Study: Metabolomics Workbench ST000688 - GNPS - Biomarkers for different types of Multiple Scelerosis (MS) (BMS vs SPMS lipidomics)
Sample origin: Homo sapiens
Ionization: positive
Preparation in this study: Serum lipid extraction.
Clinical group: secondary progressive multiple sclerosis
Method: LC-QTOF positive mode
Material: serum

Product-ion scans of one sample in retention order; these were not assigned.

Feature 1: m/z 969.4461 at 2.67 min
{"peak_list": [[643.313, 12], [651.299, 14], [651.801, 4], [659.285, 43], [660.290, 9], [661.324, 6], [909.274, 1], [969.449, 100]]}

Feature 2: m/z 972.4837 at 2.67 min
{"peak_list": [[581.242, 13], [637.305, 100], [638.310, 22], [654.332, 32], [655.336, 7], [972.481, 16]]}

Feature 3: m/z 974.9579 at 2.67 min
{"peak_list": [[581.241, 14], [637.305, 100], [638.307, 22], [654.330, 16], [655.335, 3], [659.287, 70], [660.291, 11], [966.443, 3], [974.955, 62]]}

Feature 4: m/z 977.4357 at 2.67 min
{"peak_list": [[659.286, 100], [660.291, 22], [977.438, 78]]}

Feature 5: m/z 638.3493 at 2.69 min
{"peak_list": [[337.024, 13], [338.028, 8], [393.087, 13], [394.091, 11], [469.118, 6], [470.122, 9], [525.180, 19], [526.184, 36], [581.243, 31], [582.246, 100]]}

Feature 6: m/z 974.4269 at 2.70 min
{"peak_list": [[581.240, 14], [582.244, 4], [637.304, 100], [638.308, 20], [639.310, 15], [640.313, 6], [654.331, 18], [655.334, 5], [656.337, 4], [659.286, 66], [966.444, 5], [974.427, 26]]}

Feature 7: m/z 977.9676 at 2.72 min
{"peak_list": [[659.287, 100], [659.787, 8], [660.290, 61], [661.292, 7]]}

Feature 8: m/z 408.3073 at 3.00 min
{"peak_list": [[81.019, 14], [150.089, 6], [164.104, 7], [178.120, 8], [195.122, 13], [206.151, 10], [220.167, 7], [221.175, 71], [250.177, 100], [266.173, 40], [362.303, 27], [391.340, 11], [406.293, 21], [408.309, 80]]}

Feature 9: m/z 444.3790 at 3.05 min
{"peak_list": [[59.062, 100], [311.295, 9], [427.346, 3], [427.377, 4], [444.378, 96]]}

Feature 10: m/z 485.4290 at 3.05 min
{"peak_list": [[55.059, 7], [59.061, 7], [83.088, 9], [88.117, 5], [100.113, 74], [285.149, 9], [467.386, 4], [485.426, 100]]}

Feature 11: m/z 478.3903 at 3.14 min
{"peak_list": [[88.078, 5], [88.113, 34], [167.994, 10], [297.123, 3], [442.383, 3], [443.391, 7], [460.184, 14], [460.377, 7], [460.425, 7], [461.373, 14], [478.393, 100]]}

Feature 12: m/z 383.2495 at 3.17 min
{"peak_list": [[301.138, 9], [323.224, 100], [341.236, 43], [359.245, 4], [383.252, 32]]}

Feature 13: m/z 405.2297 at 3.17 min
{"peak_list": [[67.058, 2], [81.071, 2], [109.100, 3], [123.116, 2], [279.232, 2], [293.249, 5], [323.225, 36], [327.290, 3], [341.236, 15], [345.223, 8], [382.262, 1], [387.326, 3], [387.381, 1], [405.228, 100]]}

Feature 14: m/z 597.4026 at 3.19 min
{"peak_list": [[219.173, 100], [580.372, 5], [597.400, 41]]}

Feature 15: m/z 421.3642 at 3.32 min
{"peak_list": [[113.000, 11], [169.026, 50], [256.964, 9], [257.001, 13], [275.008, 7], [321.140, 4], [326.039, 4], [338.965, 7], [339.196, 3], [361.146, 5], [389.302, 12], [403.322, 4], [404.219, 3], [421.365, 100]]}

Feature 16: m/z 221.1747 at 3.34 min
{"peak_list": [[62.982, 36], [98.977, 56], [100.971, 82], [100.983, 40], [111.080, 27], [123.119, 28], [143.053, 29], [161.033, 24], [161.095, 99], [175.109, 44], [178.143, 30], [193.161, 100], [203.104, 27], [203.116, 32]]}

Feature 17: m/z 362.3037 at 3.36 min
{"peak_list": [[57.072, 3], [71.087, 3], [81.071, 3], [95.085, 3], [109.102, 2], [137.133, 3], [235.242, 2], [253.253, 18], [271.262, 5], [327.289, 71], [345.299, 43], [362.303, 100]]}

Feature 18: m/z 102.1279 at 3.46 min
{"peak_list": [[57.074, 3], [58.067, 8], [60.047, 68], [60.083, 41], [74.100, 3], [102.129, 100]]}

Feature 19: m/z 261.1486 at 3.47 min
{"peak_list": [[54.989, 3], [98.976, 100], [99.981, 43], [116.988, 15], [140.002, 33], [141.004, 63], [158.013, 4], [159.031, 29], [159.043, 7], [159.999, 14], [160.036, 14], [201.020, 12], [201.062, 54]]}

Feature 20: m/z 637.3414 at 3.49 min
{"peak_list": [[165.031, 3], [297.125, 3], [337.024, 5], [353.188, 10], [393.086, 6], [449.151, 1], [469.120, 3], [525.179, 10], [525.216, 4], [577.247, 2], [581.242, 32], [581.280, 19], [628.961, 2], [637.339, 100]]}

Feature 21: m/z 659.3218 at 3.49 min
{"peak_list": [[89.057, 1], [177.112, 1], [657.193, 1], [659.322, 100]]}

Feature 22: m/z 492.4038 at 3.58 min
{"peak_list": [[100.111, 4], [101.115, 4], [102.128, 100], [251.045, 13], [307.109, 20], [363.171, 51], [380.169, 9], [419.234, 27], [433.268, 4], [436.230, 5], [475.297, 52], [492.404, 66]]}

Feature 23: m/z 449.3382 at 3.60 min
{"peak_list": [[59.062, 71], [279.232, 3], [414.294, 3], [431.390, 4], [449.344, 100]]}

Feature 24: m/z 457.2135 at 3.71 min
{"peak_list": [[246.102, 51], [247.110, 5], [285.166, 4], [323.228, 16], [337.242, 13], [341.236, 5], [355.252, 4], [397.260, 4], [397.291, 16], [401.224, 8], [415.301, 4], [440.186, 6], [442.189, 8], [457.213, 100]]}

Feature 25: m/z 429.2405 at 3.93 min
{"peak_list": [[59.063, 2], [89.116, 1], [165.093, 2], [310.284, 3], [341.021, 2], [359.034, 1], [368.975, 1], [380.319, 3], [384.910, 1], [398.337, 1], [401.336, 1], [412.324, 2], [412.389, 1], [429.241, 100]]}

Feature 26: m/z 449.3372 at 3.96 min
{"peak_list": [[59.063, 100], [389.337, 3], [417.330, 4], [417.351, 4], [431.350, 4], [449.333, 68]]}

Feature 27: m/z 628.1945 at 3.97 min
{"peak_list": [[207.032, 4], [223.064, 24], [266.999, 17], [281.051, 12], [285.009, 5], [297.081, 8], [299.061, 4], [341.017, 16], [355.070, 75], [371.102, 100], [429.088, 10], [445.120, 27], [593.158, 6], [628.192, 46]]}

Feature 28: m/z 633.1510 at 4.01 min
{"peak_list": [[184.073, 55], [573.415, 2], [601.473, 2], [633.149, 100]]}

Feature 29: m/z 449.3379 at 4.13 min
{"peak_list": [[59.062, 100], [449.334, 55]]}

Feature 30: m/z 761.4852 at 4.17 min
{"peak_list": [[179.106, 6], [184.072, 5], [219.173, 94], [688.391, 4], [744.453, 10], [761.483, 100]]}

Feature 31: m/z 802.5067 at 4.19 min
{"peak_list": [[59.063, 3], [59.068, 1], [165.096, 1], [184.072, 6], [413.261, 1], [617.506, 2], [619.480, 1], [722.660, 3], [727.488, 1], [742.548, 5], [802.508, 100]]}

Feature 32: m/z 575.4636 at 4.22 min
{"peak_list": [[295.225, 3], [303.227, 3], [402.419, 1], [413.267, 2], [420.428, 6], [437.431, 2], [438.438, 14], [466.434, 5], [515.266, 2], [522.459, 3], [540.469, 6], [557.457, 4], [558.479, 13], [575.463, 100]]}

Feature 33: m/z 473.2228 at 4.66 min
{"peak_list": [[147.020, 8], [147.116, 6], [165.030, 7], [210.991, 4], [249.066, 15], [305.130, 32], [360.034, 5], [361.097, 13], [361.193, 100], [361.228, 7], [413.266, 16], [417.157, 76], [417.255, 53], [473.227, 37]]}

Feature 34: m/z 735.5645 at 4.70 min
{"peak_list": [[115.086, 1], [184.071, 30], [621.288, 2], [621.327, 1], [622.312, 8], [675.413, 7], [703.492, 1], [704.632, 1], [717.547, 9], [717.698, 1], [735.562, 100]]}

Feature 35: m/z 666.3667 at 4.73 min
{"peak_list": [[509.184, 12], [565.247, 8], [621.310, 100], [666.368, 97]]}

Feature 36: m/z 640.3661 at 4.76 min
{"peak_list": [[455.128, 3], [510.188, 8], [511.191, 17], [566.250, 4], [567.253, 16], [623.316, 100]]}

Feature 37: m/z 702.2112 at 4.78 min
{"peak_list": [[223.063, 16], [266.998, 10], [281.050, 16], [297.081, 11], [315.092, 5], [341.017, 25], [355.069, 75], [359.028, 7], [371.100, 70], [429.088, 49], [445.119, 47], [644.295, 25], [667.175, 14], [702.211, 100]]}

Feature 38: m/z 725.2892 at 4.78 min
{"peak_list": [[643.289, 100], [684.235, 25], [725.292, 50]]}

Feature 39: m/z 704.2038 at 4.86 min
{"peak_list": [[184.072, 84], [341.022, 20], [343.013, 24], [355.068, 24], [371.102, 25], [372.092, 22], [373.098, 28], [429.086, 19], [431.086, 30], [447.119, 32], [644.268, 21], [644.296, 48], [669.175, 21], [704.210, 100]]}

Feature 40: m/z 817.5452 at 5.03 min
{"peak_list": [[163.111, 8], [179.106, 1], [219.174, 30], [364.185, 1], [470.227, 3], [526.292, 2], [576.268, 11], [632.332, 19], [688.394, 15], [744.454, 2], [800.516, 3], [814.913, 1], [817.547, 100]]}

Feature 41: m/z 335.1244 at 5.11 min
{"peak_list": [[149.028, 8], [335.125, 100]]}

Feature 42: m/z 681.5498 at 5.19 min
{"peak_list": [[468.474, 2], [474.464, 2], [492.475, 1], [497.489, 1], [498.485, 20], [622.478, 33], [681.550, 100]]}

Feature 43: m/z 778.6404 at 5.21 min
{"peak_list": [[104.107, 7], [124.998, 1], [184.072, 13], [306.996, 1], [492.478, 1], [595.464, 1], [639.446, 1], [697.524, 5], [698.529, 3], [699.538, 1], [719.439, 4], [740.396, 1], [778.640, 100]]}

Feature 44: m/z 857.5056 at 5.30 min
{"peak_list": [[184.072, 6], [279.977, 2], [283.018, 8], [575.499, 3], [627.534, 3], [723.540, 5], [753.516, 2], [797.470, 11], [799.525, 2], [799.557, 2], [811.564, 2], [821.519, 3], [827.537, 3], [857.512, 100]]}

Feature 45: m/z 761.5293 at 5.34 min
{"peak_list": [[184.073, 29], [219.173, 11], [444.216, 13], [472.779, 11], [540.474, 50], [664.465, 50], [701.986, 15], [702.488, 8], [703.566, 26], [723.539, 94], [724.541, 24], [731.523, 42], [732.024, 35], [761.534, 100]]}

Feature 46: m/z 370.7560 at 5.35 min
{"peak_list": [[118.919, 6], [129.054, 9], [147.065, 8], [162.946, 46], [163.955, 5], [180.957, 5], [240.032, 12], [262.252, 17], [263.255, 13], [267.001, 6], [353.340, 8], [361.248, 7], [361.752, 43], [370.757, 100]]}

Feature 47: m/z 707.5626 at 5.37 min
{"peak_list": [[494.489, 2], [500.482, 1], [518.493, 2], [524.501, 16], [648.494, 30], [707.566, 100]]}

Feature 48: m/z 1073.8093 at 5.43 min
{"peak_list": [[540.477, 6], [664.466, 20], [665.474, 4], [723.541, 100], [724.544, 22], [1073.818, 44]]}

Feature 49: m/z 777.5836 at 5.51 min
{"peak_list": [[184.073, 36], [355.070, 9], [356.069, 7], [357.068, 5], [371.101, 8], [372.102, 6], [373.098, 5], [429.089, 5], [445.120, 6], [446.118, 4], [594.456, 5], [718.445, 5], [743.190, 8], [777.585, 100]]}

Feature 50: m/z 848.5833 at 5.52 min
{"peak_list": [[250.253, 8], [488.486, 5], [506.493, 28], [524.506, 6], [637.475, 2], [665.517, 7], [761.462, 2], [763.480, 2], [777.458, 2], [788.527, 3], [789.509, 16], [790.507, 2], [830.599, 35], [848.586, 100]]}

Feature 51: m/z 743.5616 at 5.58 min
{"peak_list": [[184.073, 5], [560.499, 17], [684.492, 22], [711.544, 1], [743.565, 100]]}

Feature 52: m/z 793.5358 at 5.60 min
{"peak_list": [[162.955, 4], [184.071, 9], [517.318, 4], [528.475, 18], [607.509, 3], [652.464, 15], [652.499, 3], [652.536, 9], [711.538, 63], [734.419, 29], [750.556, 4], [776.525, 5], [791.486, 5], [793.548, 100]]}

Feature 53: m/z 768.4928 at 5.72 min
{"peak_list": [[162.955, 3], [184.072, 9], [547.472, 3], [569.459, 4], [585.423, 1], [627.534, 1], [693.452, 2], [709.420, 20], [709.497, 1], [752.513, 1], [766.077, 1], [768.495, 100]]}

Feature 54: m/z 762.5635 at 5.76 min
{"peak_list": [[184.073, 15], [573.486, 2], [577.517, 13], [579.494, 2], [621.486, 32], [703.488, 1], [762.560, 100]]}

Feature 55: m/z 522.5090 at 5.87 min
{"peak_list": [[82.065, 3], [252.265, 3], [253.275, 6], [254.274, 2], [264.268, 20], [265.271, 33], [266.275, 19], [282.277, 3], [283.281, 4], [283.289, 4], [284.285, 4], [284.296, 2], [504.503, 13], [522.515, 100]]}

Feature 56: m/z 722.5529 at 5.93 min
{"peak_list": [[184.074, 3], [264.268, 1], [280.264, 2], [346.012, 1], [462.797, 2], [502.498, 9], [503.501, 1], [520.507, 9], [521.513, 1], [682.449, 3], [683.447, 1], [693.010, 7], [693.513, 4], [722.547, 100]]}

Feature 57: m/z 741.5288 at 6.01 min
{"peak_list": [[162.954, 2], [184.072, 11], [558.465, 3], [598.489, 1], [599.492, 1], [600.498, 3], [682.454, 22], [722.545, 1], [723.048, 1], [741.531, 100]]}

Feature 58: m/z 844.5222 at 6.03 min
{"peak_list": [[162.954, 1], [184.074, 1], [264.268, 1], [502.495, 1], [520.508, 1], [645.479, 5], [661.455, 3], [757.562, 1], [769.474, 1], [785.448, 20], [828.546, 1], [844.522, 100]]}

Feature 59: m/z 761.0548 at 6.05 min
{"peak_list": [[124.997, 4], [184.073, 100], [185.074, 6], [478.329, 5], [520.504, 6], [524.307, 7], [524.331, 6], [597.488, 5], [619.471, 8], [620.474, 10], [682.448, 8], [683.459, 5], [703.571, 28], [718.441, 10]]}

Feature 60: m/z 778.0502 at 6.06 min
{"peak_list": [[146.981, 10], [184.073, 29], [185.076, 6], [573.487, 14], [595.468, 90], [719.461, 100], [751.571, 10], [752.572, 4], [776.019, 4], [778.042, 10]]}
